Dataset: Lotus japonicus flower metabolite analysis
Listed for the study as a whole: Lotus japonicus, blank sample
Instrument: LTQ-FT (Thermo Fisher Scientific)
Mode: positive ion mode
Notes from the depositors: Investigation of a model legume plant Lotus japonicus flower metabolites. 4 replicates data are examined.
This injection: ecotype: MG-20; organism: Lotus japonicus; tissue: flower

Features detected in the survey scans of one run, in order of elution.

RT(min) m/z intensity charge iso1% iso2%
37.23 300.201 1.1e5 - - -
37.23 388.257 3.8e4 - - -
37.27 249.206 5.0e4 - - -
37.30 252.217 4.5e4 - - -
37.31 1045.558 5.9e4 1 65 -
37.33 354.188 1.9e4 - - -
37.33 1118.584 3.2e4 - - -
37.34 253.222 1.9e4 - - -
37.34 240.181 2.6e4 - - -
37.36 332.208 1.2e5 1 5 -
37.38 249.206 4.7e4 - - -
37.41 266.233 4.1e4 1 15 -
37.42 618.312 6.0e4 1 30 -
37.44 224.185 8.4e4 - - -
37.44 373.263 1.7e4 - - -
37.44 249.206 4.9e4 - - -
37.44 623.267 1.3e4 - - -
37.45 1117.580 4.7e4 - - -
37.48 301.140 1.1e5 - - -
37.50 285.208 7.6e4 - - -
37.51 301.068 8.8e4 - - -
37.52 266.233 3.6e4 - - -
37.53 249.206 5.4e4 - - -
37.55 252.217 3.7e4 - - -
37.56 207.160 9.8e4 - - -
37.56 256.175 5.4e4 - - -
37.58 416.285 3.1e4 - - -
37.61 332.084 4.1e4 - - -
37.63 913.516 4.2e4 1 47 -
37.65 253.219 3.6e4 - - -
37.66 332.084 6.7e4 - - -
37.66 946.565 2.9e4 - - -
37.67 239.148 8.5e4 - - -
37.67 949.513 3.7e4 1 48 -
37.70 683.137 1.6e4 - - -
37.72 295.267 4.4e4 - - -
37.72 266.233 3.9e4 - - -
37.78 305.158 6.1e4 - - -
37.78 253.222 2.7e4 - - -
37.78 252.217 4.3e4 - - -
